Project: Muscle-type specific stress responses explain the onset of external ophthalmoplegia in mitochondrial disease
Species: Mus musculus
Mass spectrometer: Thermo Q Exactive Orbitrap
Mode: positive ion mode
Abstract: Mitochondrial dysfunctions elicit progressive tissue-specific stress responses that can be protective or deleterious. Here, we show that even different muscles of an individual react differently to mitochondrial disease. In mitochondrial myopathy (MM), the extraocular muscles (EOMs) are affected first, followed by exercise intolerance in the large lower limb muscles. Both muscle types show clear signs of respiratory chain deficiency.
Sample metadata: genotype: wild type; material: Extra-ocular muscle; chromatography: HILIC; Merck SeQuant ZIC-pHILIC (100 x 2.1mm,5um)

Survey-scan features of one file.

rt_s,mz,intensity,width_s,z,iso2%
426,307.151,1.2e5,10,-,-
427,59.049,1.8e5,8,-,-
427,232.111,1.8e5,17,-,-
427,76.074,1.2e5,10,-,-
428,327.141,1.3e5,14,-,-
430,202.155,9.5e5,14,1,-
430,334.154,3.9e5,26,-,-
430,381.070,2.1e5,13,-,-
430,122.069,1.9e5,19,-,-
431,219.097,3.3e5,21,-,-
431,59.058,2.3e5,14,-,-
432,145.105,2.2e6,21,1,-
432,62.037,8.1e5,19,-,-
432,278.097,1.8e5,26,-,-
432,144.107,1.8e5,14,-,-
433,58.065,6.2e5,10,-,-
433,197.059,2.3e5,16,-,-
433,353.145,1.3e5,13,-,-
434,237.097,3.7e5,20,-,-
434,61.044,1.5e5,10,-,-
434,190.155,1.2e5,17,-,-
435,85.028,5.0e5,12,-,-
435,191.102,4.3e5,28,-,-
435,144.108,2.5e5,9,-,-
435,83.056,1.2e5,7,-,-
438,59.062,1.6e6,5,1,-
438,59.073,6.5e5,12,-,-
438,219.086,3.7e5,17,-,-
438,381.084,1.3e5,13,-,-
439,359.103,1.9e6,24,-,-
439,59.059,1.1e6,7,-,-
439,116.107,4.1e5,24,-,-
439,364.136,3.8e5,19,-,-
439,184.064,3.1e5,17,-,-
439,250.051,1.8e5,17,-,-
439,166.053,1.4e5,14,-,-
439,259.079,1.2e5,9,-,-
440,328.223,3.8e5,20,-,-
440,59.048,2.6e5,6,-,-
440,254.123,2.6e5,10,-,-
440,261.127,2.0e5,23,-,-
440,162.112,1.2e5,8,-,-
441,85.028,9.5e5,6,-,-
441,228.098,7.3e5,16,-,-
442,60.058,1.0e6,10,-,-
442,268.104,6.3e5,7,-,-
442,112.050,6.0e5,19,-,-
442,132.096,4.2e5,7,-,-
442,200.237,2.5e5,22,-,-
442,159.113,1.8e5,14,-,-
442,234.077,1.8e5,23,-,-
442,90.091,1.5e5,44,-,-
442,152.071,1.4e5,10,-,-
444,368.191,6.5e5,12,-,-
444,360.106,3.1e5,28,-,-
444,56.050,2.4e5,103,-,-
444,172.116,1.9e5,29,-,-
445,58.065,1.2e6,12,1,-
445,141.066,5.0e5,14,-,-
445,204.203,4.0e5,6,-,-
445,242.158,3.4e5,96,-,-
445,132.093,1.5e5,9,-,-
445,174.149,1.4e5,8,-,-
445,129.102,1.3e5,16,-,-
447,194.085,5.7e5,21,-,-
447,173.128,4.8e5,13,-,-
447,59.048,3.4e5,17,-,-
447,370.233,2.7e5,12,-,-
447,193.143,2.6e5,21,-,-
447,688.154,2.3e5,14,-,-
447,343.190,1.6e5,7,-,-
448,144.982,6.7e5,34,-,-
448,145.049,4.9e5,12,-,-
449,60.058,9.0e5,7,-,-
449,132.107,5.9e5,16,-,-
449,308.181,5.3e5,13,-,-
449,276.155,4.6e5,13,-,-
449,84.044,2.7e5,10,-,-
449,59.064,2.5e5,9,-,-
449,235.140,2.2e5,9,-,-
449,59.049,1.2e5,8,-,-
451,85.028,2.4e6,9,-,-
451,145.061,8.3e5,13,-,-
451,102.055,6.5e5,15,-,-
451,190.107,5.5e5,16,-,-
451,146.980,3.0e5,17,-,-
451,320.181,2.6e5,5,-,-
451,225.131,2.5e5,9,-,-
451,263.196,2.2e5,9,-,-
451,168.123,1.8e5,16,-,-
451,114.091,1.4e5,13,-,-
452,189.087,1.2e6,14,-,-
452,132.108,7.4e5,9,-,-
452,243.112,5.1e5,10,-,-
452,490.197,2.8e5,17,-,-
453,162.076,1.5e6,14,-,-
453,251.185,3.0e5,23,-,-
454,59.073,1.2e6,12,-,-
454,59.063,3.9e5,13,-,-
454,59.072,3.7e5,20,-,-
454,149.117,2.5e5,8,-,-
454,164.092,2.4e5,16,-,-
454,204.066,2.0e5,7,-,-
455,58.064,6.7e5,9,-,-
455,120.102,4.3e5,10,-,-
455,150.113,2.4e5,24,-,-
456,148.060,2.7e5,22,-,-
459,156.138,1.2e6,24,-,-
460,204.107,2.6e6,9,-,-
460,145.050,1.5e6,21,-,-
460,100.112,9.1e5,20,-,-
460,60.081,8.5e5,16,-,-
460,204.433,8.4e5,21,-,-
460,203.816,6.2e5,8,-,-
460,203.892,5.1e5,19,-,-
460,60.080,3.2e5,14,-,-
461,204.152,1.4e6,21,-,-
461,407.238,1.2e6,10,-,-
463,102.091,1.2e6,24,-,-
463,75.100,3.4e5,69,-,-
464,58.064,9.5e5,14,-,-
464,203.812,7.8e5,19,-,-
464,204.355,6.1e5,16,-,-
464,84.081,3.4e5,20,-,-
466,85.026,4.0e5,9,-,-
467,118.082,1.8e6,6,-,-
467,244.152,5.0e5,14,-,-
468,204.044,1.8e6,19,-,-
468,251.185,4.3e5,15,-,-
469,144.138,1.0e6,23,-,-
469,118.051,7.1e5,10,-,-
469,395.153,4.8e5,23,-,-
470,204.202,1.5e6,8,-,-
471,118.121,5.9e5,7,-,-
471,119.093,4.8e5,12,-,-
471,87.100,3.9e5,12,-,-
471,193.155,3.4e5,15,-,-
473,118.093,9.6e5,15,-,-
473,177.136,9.0e5,15,-,-
473,137.081,4.3e5,26,-,-
474,118.078,1.2e6,12,-,-
474,137.039,1.1e6,10,-,-
474,118.099,9.7e5,10,-,-
474,118.076,7.8e5,13,-,-
474,187.037,5.4e5,16,-,-
474,138.066,3.7e5,28,-,-
475,59.684,6.6e5,12,-,-
475,242.158,3.9e5,41,-,-
476,270.085,1.3e6,16,-,-
476,401.186,8.4e5,15,-,-
477,386.167,1.3e6,10,-,-
477,59.684,9.3e5,9,-,-
477,137.003,4.3e5,16,-,-
477,174.149,4.1e5,16,-,-
477,178.072,3.6e5,17,-,-
477,193.143,3.4e5,27,-,-
478,59.796,2.0e5,8,-,-
480,218.139,7.1e5,12,-,-
480,117.950,3.7e5,8,-,-
481,269.076,7.3e5,15,-,-
481,119.035,4.7e5,15,-,-
481,202.119,2.9e5,5,-,-
481,166.107,2.8e5,16,-,-
481,328.136,2.1e5,12,-,-
482,137.040,1.7e6,14,-,-
482,291.070,1.1e6,41,-,-
482,407.130,4.7e5,13,-,-
482,204.141,2.8e5,12,-,-
482,148.043,2.7e5,9,-,-
482,116.071,2.7e5,13,-,-
483,104.053,1.8e6,10,-,-
483,182.102,9.9e5,15,-,-
483,332.164,8.5e5,27,1,-
483,480.175,3.6e5,16,-,-
483,74.060,3.1e5,15,-,-
484,157.061,1.8e6,14,-,-
484,222.125,1.3e6,15,-,-
484,165.076,2.2e5,10,-,-
485,137.051,1.3e6,17,-,-
485,56.050,4.0e5,34,-,-
485,119.093,2.4e5,12,-,-
485,61.011,1.7e5,8,-,-
486,314.145,4.1e5,19,-,-
486,136.043,1.9e5,8,-,-
488,121.040,4.8e5,14,-,-
488,100.076,4.8e5,105,-,-
488,146.081,2.6e5,9,-,-
488,329.146,2.6e5,15,-,-
489,130.086,1.4e6,28,-,-
489,60.058,1.2e6,20,-,-
489,350.103,4.1e5,9,-,-
489,205.121,3.3e5,12,-,-
489,140.047,3.1e5,8,-,-
489,249.147,3.0e5,9,-,-
489,304.300,2.5e5,14,-,-
489,332.147,2.1e5,15,-,-
489,152.057,2.0e5,10,-,-
489,168.123,1.8e5,24,-,-
490,469.133,4.9e5,14,-,-
490,259.105,3.2e5,7,-,-
490,268.104,3.0e5,16,-,-
490,102.055,1.5e5,13,-,-
490,308.047,1.5e5,31,-,-
491,372.151,1.3e6,29,-,-
491,248.139,5.3e5,12,-,-
491,218.079,3.2e5,10,-,-
491,218.211,2.4e5,33,-,-
491,114.091,1.4e5,5,-,-
491,62.036,1.3e5,8,-,-
492,213.123,4.1e5,42,-,-
492,147.076,2.1e5,15,-,-
492,133.072,2.1e5,14,-,-
492,297.192,1.8e5,30,-,-
492,160.097,1.7e5,15,-,-
493,75.100,3.0e5,47,-,-
493,227.114,2.0e5,17,-,-
493,223.034,1.7e5,21,-,-
493,106.086,1.7e5,15,-,-
493,101.060,1.5e5,12,-,-
493,401.097,1.3e5,6,-,-
495,104.071,2.5e6,21,-,-
495,212.104,4.5e5,16,-,-
495,261.144,4.2e5,17,-,-
495,559.150,2.9e5,26,-,-
495,373.154,2.4e5,19,-,-
495,182.048,1.7e5,10,-,-
495,304.116,1.6e5,12,-,-
496,575.124,3.3e5,24,-,-
496,231.160,1.8e5,26,-,-
497,158.154,3.8e5,30,-,-
497,120.065,1.6e5,13,-,-
498,194.048,2.6e5,19,-,-
498,192.050,2.2e5,27,-,-
498,147.063,1.6e5,16,-,-
498,249.146,1.2e5,6,-,-
499,430.157,1.2e6,16,1,-
499,86.060,2.7e5,69,-,-
500,60.058,1.3e6,12,-,-
500,159.092,6.6e5,16,-,-
500,130.159,3.9e5,87,-,-
500,405.142,3.3e5,15,-,-
500,166.086,2.7e5,23,-,-
500,329.005,2.6e5,38,-,-
500,164.067,2.0e5,14,-,-
500,206.094,1.5e5,8,-,-
500,183.102,1.4e5,23,-,-
500,197.111,1.2e5,15,-,-
502,199.063,2.0e5,13,-,-
502,257.124,1.7e5,22,-,-
502,160.076,1.5e5,12,-,-
503,174.185,2.8e6,26,1,-
503,307.044,1.1e6,47,-,-
503,170.060,7.1e5,12,-,-
503,138.043,4.5e5,9,-,-
503,138.061,4.1e5,13,-,-
503,150.112,4.0e5,101,-,-
503,158.154,3.9e5,33,-,-
503,132.081,3.0e5,15,-,-
503,409.186,2.6e5,12,-,-
503,390.132,1.5e5,7,-,-
503,206.095,1.4e5,21,-,-
504,146.060,1.2e6,16,-,-
504,144.081,1.1e6,15,1,-
504,230.152,1.7e5,21,-,-
504,118.065,1.7e5,21,-,-
504,90.091,1.5e5,36,-,-
505,196.108,1.0e6,12,-,-
505,416.184,2.7e5,17,-,-
505,177.087,2.7e5,23,-,-
505,143.073,2.5e5,13,-,-
505,130.065,1.5e5,17,-,-
505,209.154,1.4e5,42,-,-
506,155.010,9.9e5,14,-,-
506,69.045,3.6e5,63,-,-
506,175.071,2.7e5,20,-,-
506,102.128,1.5e5,24,-,-
506,212.149,1.3e5,17,-,-
506,256.165,1.3e5,31,-,-
507,275.160,2.0e6,15,1,-
507,153.041,8.9e5,15,-,-
507,295.129,3.9e5,14,-,-
507,359.102,1.4e5,10,-,-
507,141.113,1.3e5,17,-,-
507,286.114,1.2e5,9,-,-
509,127.050,3.6e5,19,-,-
509,172.037,3.5e5,15,-,-
509,245.161,2.1e5,17,-,-
510,213.063,1.8e5,15,-,-
510,225.116,1.5e5,20,-,-
511,118.083,2.8e5,11,-,-
511,59.055,1.7e5,8,-,-
512,631.122,3.0e5,13,-,-
512,315.158,2.2e5,21,-,-
513,224.113,1.4e6,19,-,-
513,173.092,5.6e5,20,-,-
513,130.061,1.4e5,14,-,-
514,198.043,7.0e5,27,-,-
514,218.114,2.0e5,28,-,-
514,246.096,1.3e5,22,-,-
516,60.058,1.4e6,11,-,-
517,512.174,1.5e6,16,1,-
517,220.118,4.4e5,15,-,-
517,192.159,2.1e5,7,-,-
518,112.050,1.9e6,7,-,-
518,236.164,3.8e5,20,-,-
518,176.071,1.2e5,20,-,-
519,60.045,1.4e5,76,-,-
521,455.180,4.2e5,23,-,-
521,168.033,2.2e5,50,-,-
521,303.149,2.0e5,19,-,-
521,178.107,1.4e5,21,-,-
523,59.062,2.5e6,12,-,-
524,112.050,2.6e6,8,1,-
524,61.040,9.2e5,8,-,-
524,144.982,6.7e5,73,-,-
524,222.112,3.0e5,26,-,-
524,97.991,2.1e5,92,-,-
524,162.009,1.9e5,18,-,-
524,193.097,1.6e5,14,-,-
524,198.185,1.4e5,61,-,-
525,266.075,5.7e5,18,1,-
525,129.102,3.6e5,16,-,-
525,188.128,3.5e5,16,-,-
525,59.013,1.6e5,11,-,-
525,245.090,1.3e5,22,-,-
526,282.049,4.6e5,18,-,-
526,146.980,3.4e5,73,-,-
527,302.146,1.6e6,16,-,-
527,148.097,1.3e6,41,1,-
528,174.149,3.4e5,27,-,-
530,59.073,4.6e5,11,-,-
530,268.104,3.4e5,5,-,-
530,192.159,3.3e5,5,-,-
530,244.079,1.9e5,15,-,-
530,59.109,1.9e5,18,-,-
530,265.138,1.4e5,19,-,-
531,60.058,1.5e6,28,-,-
531,61.040,8.6e5,10,-,-
531,138.066,2.5e5,76,-,-
532,204.087,5.6e5,22,-,-
532,250.051,3.5e5,40,-,-
532,234.077,3.3e5,57,-,-
532,203.139,2.4e5,15,-,-
532,367.143,2.1e5,14,-,-
532,186.076,1.8e5,23,-,-
532,184.170,1.6e5,28,-,-
533,118.082,4.0e5,6,-,-
534,118.090,4.2e5,10,-,-
534,212.118,1.5e5,48,-,-
535,138.055,2.0e6,10,-,-
535,130.086,2.0e6,5,-,-
535,222.097,4.5e5,26,-,-
535,329.174,2.6e5,14,-,-
535,339.176,1.9e5,12,-,-
535,386.166,1.5e5,14,-,-
535,267.059,1.4e5,7,-,-
537,159.113,2.8e5,14,-,-
537,55.055,1.3e5,14,-,-
537,207.097,1.3e5,16,-,-
538,378.133,4.7e5,17,-,-
538,309.129,1.2e5,36,-,-
539,164.074,5.1e5,14,-,-
539,147.047,3.2e5,16,-,-
539,147.076,1.7e5,23,-,-
540,118.083,7.2e5,7,-,-
540,118.091,6.0e5,19,-,-
540,244.129,3.5e5,22,-,-
540,352.171,2.8e5,12,-,-
540,119.083,2.7e5,17,-,-
540,95.060,1.6e5,35,-,-
540,273.048,1.4e5,15,-,-
540,118.053,1.4e5,19,-,-
541,140.143,1.4e6,13,-,-
541,356.218,1.5e5,21,-,-
542,154.134,1.4e6,13,1,-
542,256.177,1.0e6,13,1,-
542,116.102,4.1e5,9,-,-
542,84.081,3.8e5,15,-,-
542,257.074,1.2e5,10,-,-
544,268.104,2.8e5,5,-,-
544,136.062,2.3e5,31,-,-
544,234.134,2.0e5,29,-,-
544,193.134,1.3e5,21,-,-
544,235.092,1.3e5,10,-,-
544,248.124,1.3e5,29,-,-
544,219.097,1.2e5,13,-,-
545,152.057,9.3e5,14,-,-
545,203.103,2.9e5,20,-,-
545,162.076,2.3e5,16,-,-
545,199.038,1.8e5,15,-,-
545,341.174,1.5e5,13,-,-
546,786.164,5.4e5,13,1,-
546,59.072,2.9e5,5,-,-
546,197.040,1.7e5,13,-,-
547,59.049,3.6e5,3,-,-
547,430.157,2.7e5,16,-,-
547,116.094,1.4e5,13,-,-
548,116.111,6.0e5,20,-,-
548,116.073,1.5e5,7,-,-
549,354.079,4.2e5,12,-,-
